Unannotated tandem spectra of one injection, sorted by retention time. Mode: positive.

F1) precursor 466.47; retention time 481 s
           ProductMz    RelativeIntensity
              144.08                   63
              185.99                   74
              262.93                   78
              272.56                   64
              313.00                   63
              317.07                   71
              356.90                   63
              373.26                   74
              394.15                   61
              395.29                   89
              399.80                   66
              406.17                   68
              427.20                   61
              427.29                   64
              464.37                   66
              464.51                   70
              466.32                   64
              466.54                 1000

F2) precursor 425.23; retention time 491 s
           ProductMz    RelativeIntensity
              107.97                   40
              189.16                   34
              208.15                   35
              220.93                   35
              271.22                   37
              288.92                   88
              301.23                   38
              301.26                   34
              313.21                   46
              346.67                   37
              363.04                   33
              377.87                   33
              384.17                   45
              387.27                   32
              410.27                   39
              424.86                   35
              425.29                 1000
              425.35                   54

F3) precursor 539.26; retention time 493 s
           ProductMz    RelativeIntensity
              178.01                   29
              180.65                   22
              203.03                   22
              219.07                   24
              235.13                   22
              341.06                   28
              360.41                   25
              409.23                   22
              410.23                   22
              479.08                   24
              479.28                  395
              480.28                   64
              498.50                   32
              498.97                   23
              499.35                   27
              523.73                   23
              539.23                   27
              539.33                 1000

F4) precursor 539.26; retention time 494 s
           ProductMz    RelativeIntensity
              327.16                   14
              395.21                   13
              396.22                   15
              424.25                   10
              456.24                   12
              479.28                  244
              480.28                   68
              481.28                   16
              497.30                   11
              539.33                 1000

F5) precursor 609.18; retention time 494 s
           ProductMz    RelativeIntensity
              226.95                  126
              479.27                  517
              486.20                  206
              487.21                  121
              518.23                  168
              531.24                  269
              532.24                  122
              539.33                  615
              540.34                  140
              549.25                  184
              550.26                  149
              551.27                  129
              559.23                  291
              560.24                  154
              561.23                  119
              591.25                  209
              592.26                  118
              609.27                 1000

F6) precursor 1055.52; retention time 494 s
           ProductMz    RelativeIntensity
              220.38                   45
              226.95                   48
              327.15                   42
              395.23                   52
              409.32                   40
              425.26                   46
              479.28                  346
              480.28                  201
              539.33                 1000
              540.34                  462
              541.33                   73
              557.31                   42
              595.28                   43
              879.04                   43
             1011.45                   42

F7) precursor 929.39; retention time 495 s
           ProductMz    RelativeIntensity
              138.59                   50
              158.96                   49
              233.08                   56
              273.03                   69
              347.43                   57
              395.22                   75
              413.18                  180
              413.27                   79
              414.20                   51
              415.27                   71
              424.26                   59
              479.28                  461
              480.28                  181
              481.28                   54
              539.33                 1000
              540.34                  327
              557.58                   60
              568.14                   52

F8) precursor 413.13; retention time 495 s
           ProductMz    RelativeIntensity
               94.01                   91
              145.10                   86
              167.24                   87
              225.05                   86
              262.95                   87
              273.03                  368
              308.18                   87
              312.25                   86
              347.07                   86
              371.16                  158
              372.17                   84
              379.27                   82
              397.26                   84
              402.29                   98
              411.33                   84
              413.19                 1000
              413.28                  306
              413.33                  146

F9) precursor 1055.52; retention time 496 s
           ProductMz    RelativeIntensity
              269.96                   69
              328.12                   60
              328.16                   72
              354.56                   60
              409.23                   87
              414.87                   60
              464.26                   62
              471.12                   61
              479.28                  419
              480.28                   75
              481.28                   95
              498.90                   60
              530.10                   62
              539.33                 1000
              540.34                  245
              542.34                   73
              786.86                   66
              856.24                   65

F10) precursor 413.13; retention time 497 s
           ProductMz    RelativeIntensity
               75.44                   85
              120.99                   64
              241.20                   94
              273.03                  405
              274.03                  192
              281.11                   91
              299.24                   73
              325.23                   64
              355.80                   80
              363.68                   73
              372.17                  107
              399.21                   80
              403.33                   76
              410.46                   66
              411.29                   75
              413.18                 1000
              413.27                   96
              413.32                  140

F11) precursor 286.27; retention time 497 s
           ProductMz    RelativeIntensity
               68.71                   61
              108.93                   66
              128.15                   55
              208.09                   66
              220.94                   78
              226.12                   76
              245.99                   54
              246.86                   55
              268.30                   69
              274.91                   79
              284.29                  119
              286.19                   52
              286.31                 1000

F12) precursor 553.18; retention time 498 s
           ProductMz    RelativeIntensity
              159.00                   27
              177.11                   33
              298.58                   31
              357.58                   31
              363.19                   37
              419.18                   28
              466.83                   34
              495.25                   36
              496.26                   33
              500.24                   29
              505.13                   32
              524.23                   29
              524.30                   29
              529.32                   29
              532.25                   34
              550.67                   46
              553.26                 1000
              553.35                   42

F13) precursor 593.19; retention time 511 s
           ProductMz    RelativeIntensity
              161.13                   58
              226.95                   76
              275.27                   54
              288.91                   61
              334.66                   60
              426.18                   56
              460.23                   73
              473.23                   55
              492.26                   53
              493.25                   54
              505.23                   94
              518.85                   72
              533.25                  225
              534.26                   64
              561.24                   82
              562.36                   57
              593.12                   56
              593.28                 1000

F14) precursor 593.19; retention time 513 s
           ProductMz    RelativeIntensity
              196.06                   29
              226.95                   42
              332.95                   36
              396.20                   27
              447.21                   90
              448.23                   30
              459.22                   38
              460.22                   34
              461.23                   57
              479.27                   29
              505.23                   35
              505.72                   29
              533.26                  163
              534.26                   76
              564.23                   39
              575.29                   27
              591.35                   39
              593.27                 1000

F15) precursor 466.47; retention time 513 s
           ProductMz    RelativeIntensity
               46.73                   55
               98.97                   55
              126.97                   56
              182.04                   55
              202.97                   53
              214.25                   63
              242.29                   59
              301.19                   57
              332.96                   63
              351.28                   52
              386.30                   60
              413.81                   53
              427.20                   53
              441.30                   55
              464.32                   53
              466.14                   59
              466.31                  116
              466.53                 1000

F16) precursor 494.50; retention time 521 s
           ProductMz    RelativeIntensity
               67.52                   84
              153.12                   75
              155.28                   62
              174.12                   53
              177.85                   63
              226.95                   48
              242.28                   62
              288.92                   87
              290.04                   66
              295.19                   47
              313.22                   62
              362.92                   68
              424.14                   63
              472.13                   59
              492.55                  143
              494.32                   65
              494.56                 1000

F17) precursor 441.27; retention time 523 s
           ProductMz    RelativeIntensity
              125.10                  114
              137.13                  139
              150.65                  112
              157.24                  121
              184.89                  119
              198.16                  128
              261.54                  139
              277.92                  110
              284.17                  148
              294.23                  112
              372.17                  177
              381.28                  211
              385.32                  117
              392.19                  112
              423.37                  144
              424.28                  117
              441.25                  164
              441.34                 1000

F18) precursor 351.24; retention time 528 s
           ProductMz    RelativeIntensity
              109.10                   82
              190.12                   53
              193.20                   53
              226.95                  143
              232.18                   57
              235.25                   60
              251.17                   55
              275.27                   61
              275.73                   64
              291.66                   52
              294.28                   92
              302.26                  117
              303.27                  186
              310.31                   57
              331.31                   69
              332.79                   58
              349.18                  102
              351.29                 1000

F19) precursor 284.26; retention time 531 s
           ProductMz    RelativeIntensity
               56.67                   30
               71.34                   26
               99.12                   26
              110.74                   26
              114.91                   29
              117.11                   29
              123.08                   29
              137.17                   26
              150.26                   26
              175.86                   26
              189.09                   31
              215.15                   25
              220.15                   27
              226.22                   26
              227.15                   25
              242.32                   26
              243.36                   29
              284.29                 1000

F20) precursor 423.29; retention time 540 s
           ProductMz    RelativeIntensity
               46.92                   74
              111.08                   70
              142.08                   87
              153.09                   83
              159.12                   72
              171.13                   96
              175.15                   83
              216.93                   77
              218.92                   90
              220.93                   75
              226.96                   74
              252.88                   83
              269.24                  134
              288.93                  168
              349.19                   82
              423.14                   77
              423.25                   85
              423.35                 1000

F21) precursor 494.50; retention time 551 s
           ProductMz    RelativeIntensity
               89.31                   48
              158.96                   56
              169.77                   33
              226.26                   37
              226.95                   73
              288.92                   94
              297.25                   38
              329.61                   33
              338.67                   34
              356.91                   35
              385.23                   44
              392.15                   31
              452.87                   33
              461.29                   31
              467.76                   31
              491.37                   36
              492.55                   64
              494.57                 1000

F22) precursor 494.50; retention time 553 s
           ProductMz    RelativeIntensity
              171.07                   37
              178.11                   33
              197.30                   39
              226.95                   77
              238.95                   32
              245.86                   37
              255.06                   33
              288.92                  118
              294.93                   40
              301.22                   34
              356.91                   37
              382.30                   36
              402.24                   37
              424.89                   34
              447.17                   37
              492.54                   66
              494.57                 1000
              494.64                  113

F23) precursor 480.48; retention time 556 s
           ProductMz    RelativeIntensity
              128.96                   58
              226.94                   46
              229.28                   48
              254.28                   50
              270.55                   51
              288.93                   70
              297.62                   51
              309.99                   56
              401.35                   51
              410.74                   49
              418.29                   52
              439.26                   49
              443.35                   45
              445.28                   45
              477.33                   45
              478.31                   54
              480.27                  163
              480.55                 1000

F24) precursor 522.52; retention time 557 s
           ProductMz    RelativeIntensity
              125.25                   80
              184.89                   84
              253.87                   80
              255.15                   78
              271.32                   90
              272.20                   82
              311.21                   80
              322.07                   78
              338.96                   82
              365.95                   86
              453.16                   78
              454.98                   86
              483.38                   88
              495.25                   84
              519.33                   97
              520.59                  103
              522.16                   80
              522.60                 1000

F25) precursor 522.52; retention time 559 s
           ProductMz    RelativeIntensity
              184.89                   95
              189.09                   97
              248.10                  122
              258.01                  122
              271.32                  111
              276.09                  105
              370.78                   91
              397.55                   85
              413.00                   89
              447.93                   95
              465.35                   80
              469.78                   99
              489.80                   85
              506.01                  126
              520.82                   93
              522.26                   91
              522.60                 1000
              522.87                   89

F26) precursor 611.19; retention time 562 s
           ProductMz    RelativeIntensity
              135.11                   41
              175.11                   41
              203.14                   54
              221.16                   43
              226.95                   65
              277.22                   48
              339.09                   42
              404.92                   51
              445.29                   57
              455.32                   54
              474.95                   46
              513.22                   43
              529.35                  378
              530.35                  167
              531.35                   67
              605.40                   55
              609.27                 1000
              611.28                  615

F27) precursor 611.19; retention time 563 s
           ProductMz    RelativeIntensity
              529.35                  268
              530.35                   70
              609.28                  967
              611.28                 1000

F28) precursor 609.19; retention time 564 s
           ProductMz    RelativeIntensity
              175.08                   25
              183.14                   51
              221.15                   24
              228.02                   38
              282.21                   23
              336.93                   39
              360.85                   26
              413.22                   24
              420.54                   26
              529.35                  376
              530.35                   96
              531.36                   48
              535.94                   28
              538.72                   23
              571.29                   35
              606.32                   58
              609.28                 1000
              609.41                   26

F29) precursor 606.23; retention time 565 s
           ProductMz    RelativeIntensity
              107.09                  264
              147.12                  259
              155.11                  437
              187.15                  259
              217.16                  253
              257.07                  259
              265.96                  253
              314.26                  241
              324.62                  241
              476.38                  270
              503.34                  276
              529.35                 1000
              530.35                  339
              535.26                  270
              539.32                  270
              571.26                  281
              603.41                  523
              604.43                  264

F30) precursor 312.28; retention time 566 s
           ProductMz    RelativeIntensity
               55.98                   44
               73.92                   43
              100.08                   45
              136.84                   56
              163.04                   50
              175.11                   48
              210.40                   46
              219.14                   51
              228.24                   42
              235.14                   44
              238.08                   55
              252.18                   45
              256.02                   43
              267.25                   55
              270.29                   44
              310.21                   43
              310.31                   56
              312.33                 1000

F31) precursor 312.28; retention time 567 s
           ProductMz    RelativeIntensity
              115.96                   73
              158.97                   57
              183.09                   69
              226.19                   75
              229.15                   70
              235.14                   58
              252.27                   63
              255.15                   62
              256.21                   58
              271.10                   69
              271.66                   67
              277.67                   62
              297.07                   55
              297.18                   59
              298.70                   65
              312.26                   82
              312.33                 1000
              312.46                   67

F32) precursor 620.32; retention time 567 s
           ProductMz    RelativeIntensity
              156.99                   75
              190.90                   79
              220.94                   84
              226.95                   75
              263.14                   94
              270.06                   79
              298.68                  103
              393.16                   94
              416.10                   77
              506.84                   75
              520.51                   87
              523.24                   89
              609.42                   79
              610.41                  164
              617.43                   99
              618.57                   84
              620.27                  103
              620.41                 1000

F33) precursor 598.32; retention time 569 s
           ProductMz    RelativeIntensity
              226.95                  152
              311.91                  113
              321.95                   90
              341.34                  111
              366.92                   86
              398.89                   78
              424.32                  119
              444.88                   88
              454.27                   82
              474.29                  117
              514.41                   80
              562.38                   86
              577.17                   94
              578.86                   82
              587.90                   96
              595.39                  142
              595.63                   92
              598.39                 1000

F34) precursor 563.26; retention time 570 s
           ProductMz    RelativeIntensity
              158.96                  122
              201.07                   57
              226.95                  304
              249.10                   63
              272.97                   58
              288.94                   52
              362.93                  130
              424.97                   52
              459.45                   61
              493.13                   79
              521.31                   52
              523.09                   87
              525.37                   55
              559.59                   94
              560.42                   75
              560.87                   53
              561.38                   83
              563.34                 1000

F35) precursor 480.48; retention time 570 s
           ProductMz    RelativeIntensity
              148.03                   92
              156.07                   47
              214.16                   61
              234.23                   57
              238.37                   46
              253.19                   55
              258.27                   75
              353.68                   56
              368.83                   56
              376.81                   60
              394.85                   51
              423.33                   91
              446.52                   51
              461.34                   47
              477.35                   58
              478.36                   53
              480.48                   53
              480.55                 1000

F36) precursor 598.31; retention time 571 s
           ProductMz    RelativeIntensity
              144.08                  130
              158.96                   84
              191.04                   86
              243.95                   86
              256.19                  112
              263.12                   84
              271.21                   97
              277.93                  125
              336.76                  117
              344.27                   95
              439.25                  112
              464.20                   99
              526.31                  106
              550.77                   86
              562.87                   91
              587.91                   97
              596.41                  104
              598.39                 1000

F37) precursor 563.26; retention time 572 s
           ProductMz    RelativeIntensity
              158.96                   59
              220.94                   44
              226.95                  103
              232.13                   36
              288.92                   37
              294.94                   33
              356.91                   32
              362.93                  168
              411.33                   34
              424.90                   40
              430.92                  100
              462.86                   32
              476.61                   35
              476.86                   39
              525.88                   36
              561.40                   43
              562.88                   34
              563.34                 1000

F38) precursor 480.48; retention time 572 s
           ProductMz    RelativeIntensity
              147.09                   63
              148.39                   51
              152.07                   47
              176.36                   49
              226.94                   54
              228.28                   55
              239.09                   51
              242.28                   57
              255.09                   54
              318.87                   71
              359.24                   50
              405.32                   53
              414.27                   49
              434.84                   53
              471.50                   55
              480.26                   50
              480.55                 1000
              480.64                   78

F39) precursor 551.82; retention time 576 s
           ProductMz    RelativeIntensity
              145.11                  500
              158.96                  464
              254.29                  738
              276.66                  512
              282.32                  536
              298.17                  631
              362.93                  560
              367.27                  596
              369.33                  536
              414.88                  464
              417.24                  798
              421.24                  464
              481.29                  631
              503.24                  524
              537.99                  536
              543.90                  572
              549.81                  607
              551.90                 1000

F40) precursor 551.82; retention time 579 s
           ProductMz    RelativeIntensity
              122.06                  775
              219.11                  634
              221.14                  535
              226.96                  563
              236.24                  592
              242.95                  732
              379.92                  634
              389.14                  563
              413.88                  606
              429.29                  606
              489.71                  746
              513.32                  873
              532.52                  563
              543.38                  563
              543.87                  620
              548.35                  535
              551.63                 1000
              551.90                  634

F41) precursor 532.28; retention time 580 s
           ProductMz    RelativeIntensity
              177.11                   35
              211.03                   35
              226.95                   87
              231.22                   39
              294.94                   46
              373.21                   44
              395.22                   38
              461.27                   34
              513.79                   34
              521.37                  111
              528.40                   35
              529.29                   36
              529.37                   44
              529.82                   35
              529.88                   75
              530.37                  111
              530.53                   40
              532.36                 1000

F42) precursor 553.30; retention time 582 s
           ProductMz    RelativeIntensity
              166.09                   57
              199.10                   48
              268.97                   53
              301.72                   62
              343.14                   52
              359.78                   49
              492.55                   50
              507.28                   50
              533.48                   59
              538.20                   54
              542.40                   50
              550.63                   93
              551.03                   57
              551.34                   91
              552.90                   59
              553.32                   50
              553.38                 1000
              553.61                   53

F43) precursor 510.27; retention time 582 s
           ProductMz    RelativeIntensity
               95.09                   80
              137.13                   73
              175.10                   73
              203.11                   76
              221.14                   78
              226.96                   73
              279.11                  125
              287.20                   78
              329.24                  153
              362.36                   97
              385.12                   81
              436.29                   75
              441.17                   83
              471.71                   75
              508.27                   83
              508.58                 1000
              510.35                  529
              510.57                  220

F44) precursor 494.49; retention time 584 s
           ProductMz    RelativeIntensity
              137.01                   22
              181.48                   17
              226.95                   64
              227.06                   15
              242.28                   21
              270.32                   19
              288.92                   26
              362.93                   21
              398.09                   17
              429.21                   15
              459.91                   18
              491.14                   32
              492.55                   54
              494.14                   16
              494.40                   16
              494.48                   16
              494.57                 1000
              494.87                   17

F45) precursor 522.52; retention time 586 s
           ProductMz    RelativeIntensity
              149.07                   40
              161.42                   41
              184.89                   62
              202.04                   46
              226.95                   41
              270.32                   59
              352.96                   42
              365.64                   44
              395.23                   39
              455.14                   40
              488.33                   65
              488.83                   78
              489.00                   51
              519.33                   40
              520.58                   63
              522.36                   40
              522.60                 1000
              522.65                   49

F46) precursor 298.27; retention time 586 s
           ProductMz    RelativeIntensity
               66.64                   53
              122.90                   52
              158.97                   53
              162.14                   57
              165.13                   55
              181.08                   66
              216.16                   61
              230.77                   46
              242.31                   54
              249.10                   65
              252.87                   46
              255.01                   58
              257.26                   52
              259.28                   50
              277.68                   49
              279.23                   59
              282.27                   59
              298.31                 1000

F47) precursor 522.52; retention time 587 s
           ProductMz    RelativeIntensity
              137.06                   80
              158.09                   62
              184.95                   63
              189.09                   62
              201.09                   60
              229.12                   78
              235.94                   62
              241.20                   65
              301.21                   63
              303.13                   64
              439.95                   59
              450.52                   67
              453.33                   65
              457.26                   68
              488.34                   67
              489.34                   69
              520.58                  147
              522.59                 1000

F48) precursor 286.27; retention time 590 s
           ProductMz    RelativeIntensity
               57.35                   67
              140.96                   86
              183.94                   66
              204.65                   82
              218.92                   78
              225.12                   59
              232.15                  106
              242.07                   59
              268.30                   59
              284.30                  150
              284.33                   50
              286.31                 1000

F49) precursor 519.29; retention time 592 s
           ProductMz    RelativeIntensity
              147.55                  240
              175.96                  267
              177.10                  327
              232.13                  340
              247.19                  253
              263.13                  307
              270.32                  273
              282.84                  260
              284.30                  240
              327.02                  367
              460.35                  233
              488.37                  300
              517.30                  260
              519.37                 1000
              519.57                  267

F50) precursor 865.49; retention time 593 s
           ProductMz    RelativeIntensity
              118.90                  130
              158.96                   92
              226.95                  141
              230.93                   82
              320.87                  125
              320.90                   88
              321.86                   80
              362.93                  104
              430.92                   84
              466.53                   82
              602.20                   88
              661.68                   80
              691.76                   88
              728.78                   82
              797.77                   86
              821.25                   94
              865.43                   88
              865.62                 1000

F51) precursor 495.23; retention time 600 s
           ProductMz    RelativeIntensity
              154.77                   13
              226.95                   99
              294.94                   16
              341.42                   14
              351.17                   14
              362.93                   27
              412.91                   12
              423.75                   14
              430.13                   13
              437.22                   12
              458.71                   27
              463.79                   14
              473.67                   12
              492.55                   34
              493.41                   23
              495.30                 1000
              495.50                   13
              495.57                  288

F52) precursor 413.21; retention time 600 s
           ProductMz    RelativeIntensity
              135.11                   60
              157.11                   59
              158.20                   76
              190.02                   88
              195.12                   64
              226.26                   70
              270.28                   65
              301.10                   57
              301.14                   68
              324.47                   69
              331.33                   60
              371.17                  173
              372.16                   57
              391.32                   59
              410.47                  190
              411.31                   57
              411.47                  129
              413.26                 1000

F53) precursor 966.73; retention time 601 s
           ProductMz    RelativeIntensity
              158.97                  110
              226.95                  167
              253.12                   82
              257.88                   84
              270.31                   98
              294.95                   98
              317.73                  108
              397.23                   94
              481.79                  126
              494.57                  829
              495.30                 1000
              495.57                  418
              496.30                  197
              497.31                  189
              588.27                   98
              897.30                   86
              902.87                  104
              963.53                   88

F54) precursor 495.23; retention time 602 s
           ProductMz    RelativeIntensity
              158.96                   12
              226.95                   58
              242.28                   10
              288.92                   11
              294.94                   11
              301.81                   10
              348.96                    9
              353.06                    9
              362.93                   19
              400.44                    9
              413.26                   14
              430.93                    9
              492.55                   25
              493.31                   16
              493.55                   10
              495.30                 1000
              495.43                   10
              495.57                  239

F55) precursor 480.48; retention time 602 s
           ProductMz    RelativeIntensity
              171.00                   44
              175.13                   43
              236.13                   47
              243.28                   42
              256.29                   38
              267.46                   39
              270.32                   36
              293.09                   34
              307.00                   41
              396.27                   37
              413.27                  199
              414.27                   39
              419.35                   41
              437.98                   38
              444.31                   78
              450.25                   59
              465.55                   34
              480.55                 1000

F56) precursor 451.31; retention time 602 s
           ProductMz    RelativeIntensity
              168.98                   62
              209.20                   60
              227.95                   58
              231.95                   51
              242.00                   59
              242.92                   50
              246.31                   69
              259.02                   54
              350.79                   68
              381.29                   55
              384.92                   59
              413.26                  265
              414.27                  117
              426.01                   73
              449.21                   92
              451.28                   67
              451.37                 1000
              451.48                   66

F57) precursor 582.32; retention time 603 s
           ProductMz    RelativeIntensity
              158.96                   60
              226.95                   69
              242.92                   63
              388.86                   71
              399.24                   61
              426.80                   66
              430.91                   63
              446.32                   63
              447.90                   68
              472.74                   68
              478.55                   69
              485.39                   66
              494.80                   79
              508.91                   66
              544.29                   61
              571.92                   71
              580.42                  101
              582.40                 1000

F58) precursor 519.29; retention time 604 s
           ProductMz    RelativeIntensity
              120.99                  339
              135.13                  322
              158.96                  339
              185.29                  366
              256.25                  366
              270.31                  384
              280.31                  384
              329.24                  339
              417.25                  312
              418.25                  339
              449.41                  339
              451.38                 1000
              471.84                  312
              473.84                  393
              474.34                  339
              516.37                  366
              516.55                  366
              517.36                  339

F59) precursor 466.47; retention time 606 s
           ProductMz    RelativeIntensity
              128.95                   36
              147.25                   41
              182.82                   35
              185.89                   37
              205.33                   35
              243.31                   35
              271.31                   33
              330.92                   35
              356.81                   35
              379.63                   32
              428.27                   32
              449.04                   34
              450.80                   34
              466.33                   65
              466.54                 1000
              466.64                   35
              466.71                   32
              466.82                   48

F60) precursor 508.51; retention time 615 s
           ProductMz    RelativeIntensity
              135.05                   77
              158.97                   62
              226.15                   98
              226.95                  105
              240.17                   68
              253.29                   64
              306.90                   82
              306.93                   88
              355.06                   67
              369.90                   74
              371.16                   95
              372.17                  106
              379.82                   79
              441.17                   64
              454.48                   64
              505.55                  126
              506.56                   96
              508.58                 1000

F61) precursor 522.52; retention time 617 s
           ProductMz    RelativeIntensity
              184.89                   50
              186.89                   32
              270.28                   57
              320.86                   97
              385.17                   39
              386.85                   30
              388.85                   57
              413.01                   28
              413.26                   28
              417.25                   28
              457.85                   34
              472.59                   28
              479.31                   71
              480.31                   44
              482.32                   34
              520.32                   42
              520.58                  173
              522.60                 1000

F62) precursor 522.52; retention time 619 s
           ProductMz    RelativeIntensity
              205.18                   25
              221.14                   25
              226.87                   33
              226.95                   30
              251.14                   24
              252.88                   35
              320.86                   57
              322.86                   32
              388.86                   33
              452.39                   25
              456.83                   39
              479.32                   50
              488.86                   29
              489.30                   38
              520.58                   54
              522.33                   25
              522.41                   24
              522.60                 1000

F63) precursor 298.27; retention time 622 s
           ProductMz    RelativeIntensity
               48.87                   56
               79.34                   76
              184.89                  161
              199.11                   61
              206.03                   75
              218.32                   75
              240.11                   56
              241.63                   84
              259.29                   61
              298.31                 1000

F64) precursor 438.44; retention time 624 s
           ProductMz    RelativeIntensity
              185.89                   62
              193.08                   67
              242.32                   81
              247.17                   71
              304.87                   55
              339.21                   53
              361.33                   62
              371.16                  120
              371.20                   84
              372.18                   53
              372.24                   78
              389.18                   59
              399.21                   55
              435.92                   61
              438.26                   81
              438.40                   58
              438.50                 1000

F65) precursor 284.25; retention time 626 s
           ProductMz    RelativeIntensity
              119.46                   20
              136.51                   22
              142.94                   24
              163.04                   25
              164.87                   19
              197.99                   19
              199.93                   23
              216.92                   21
              218.94                   25
              222.15                   19
              235.56                   22
              243.88                   20
              251.57                   25
              266.28                   39
              268.28                   31
              282.28                   33
              284.18                   23
              284.29                 1000

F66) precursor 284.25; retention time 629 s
           ProductMz    RelativeIntensity
               67.56                   51
              105.77                   54
              172.06                   61
              175.40                   60
              204.86                   56
              216.92                  124
              241.89                   49
              243.89                   48
              261.88                   52
              268.30                   66
              269.31                   45
              284.24                   79
              284.29                 1000

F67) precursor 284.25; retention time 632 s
           ProductMz    RelativeIntensity
              111.12                   79
              136.97                   67
              140.98                   45
              207.17                   49
              233.90                   45
              237.18                   47
              243.89                   43
              245.89                   53
              251.91                   62
              261.90                   49
              266.28                   38
              281.54                   49
              282.28                   65
              284.29                 1000
              284.33                  110
              284.63                   49

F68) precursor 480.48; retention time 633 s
           ProductMz    RelativeIntensity
               56.40                   31
              109.11                   34
              132.98                   27
              197.12                   28
              226.93                   31
              256.30                   29
              265.96                   42
              284.30                   30
              337.15                   33
              415.09                   29
              441.30                   83
              441.34                   28
              442.29                   36
              477.32                   27
              477.49                   40
              478.27                   30
              478.51                   30
              480.55                 1000

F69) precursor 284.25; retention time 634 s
           ProductMz    RelativeIntensity
               64.53                   64
              101.17                   54
              132.08                   69
              200.98                   57
              203.07                  102
              233.90                   53
              238.98                   48
              243.13                   53
              257.20                   48
              266.20                   68
              268.30                   54
              284.30                 1000

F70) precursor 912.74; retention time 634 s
           ProductMz    RelativeIntensity
               90.98                   78
              158.97                   70
              226.95                  175
              256.96                   77
              304.08                   73
              306.90                   72
              330.94                   78
              362.93                  124
              386.79                   70
              430.91                  123
              465.63                   72
              471.78                   78
              494.56                 1000
              495.57                  571
              497.59                   72
              603.50                   72
              846.23                   82
              909.64                  245

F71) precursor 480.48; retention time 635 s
           ProductMz    RelativeIntensity
              101.56                   25
              228.27                   23
              231.32                   24
              231.85                   20
              235.92                   20
              252.51                   21
              256.30                   20
              267.98                   22
              343.13                   18
              368.97                   19
              377.79                   18
              423.72                   26
              441.30                   26
              441.35                   19
              443.30                   20
              473.48                   19
              478.54                   19
              480.55                 1000

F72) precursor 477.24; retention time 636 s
           ProductMz    RelativeIntensity
              144.00                  203
              149.02                  208
              242.28                  203
              256.30                  213
              270.29                  222
              270.98                  184
              284.35                  193
              337.16                  217
              343.89                  198
              393.58                  184
              416.33                  193
              474.32                  203
              474.46                  198
              475.32                 1000
              475.38                  198
              475.42                  193
              477.31                  372
              477.37                  198

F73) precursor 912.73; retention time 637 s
           ProductMz    RelativeIntensity
              116.30                  102
              226.95                  326
              295.10                   94
              336.93                  109
              345.09                   91
              399.25                   89
              422.98                   85
              438.51                  100
              439.49                   81
              442.87                   83
              477.32                   89
              494.57                 1000
              495.57                  439
              496.57                  135
              659.27                   85
              666.44                   85
              909.66                  176
              910.65                   94

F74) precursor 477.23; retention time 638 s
           ProductMz    RelativeIntensity
              107.97                  166
              135.00                  183
              159.03                  145
              256.30                  162
              257.29                  170
              269.97                  245
              298.86                  174
              337.16                  166
              382.37                  145
              438.21                  145
              441.27                  145
              448.46                  191
              474.31                  216
              475.32                  884
              477.32                 1000
              477.42                  158

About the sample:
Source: Cyanobacteria
Instrument: maXis
Preparation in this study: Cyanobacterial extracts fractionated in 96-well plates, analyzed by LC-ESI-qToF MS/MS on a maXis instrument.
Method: LC-ESI-qToF MS/MS, maXis
Title: Cyanobacteria
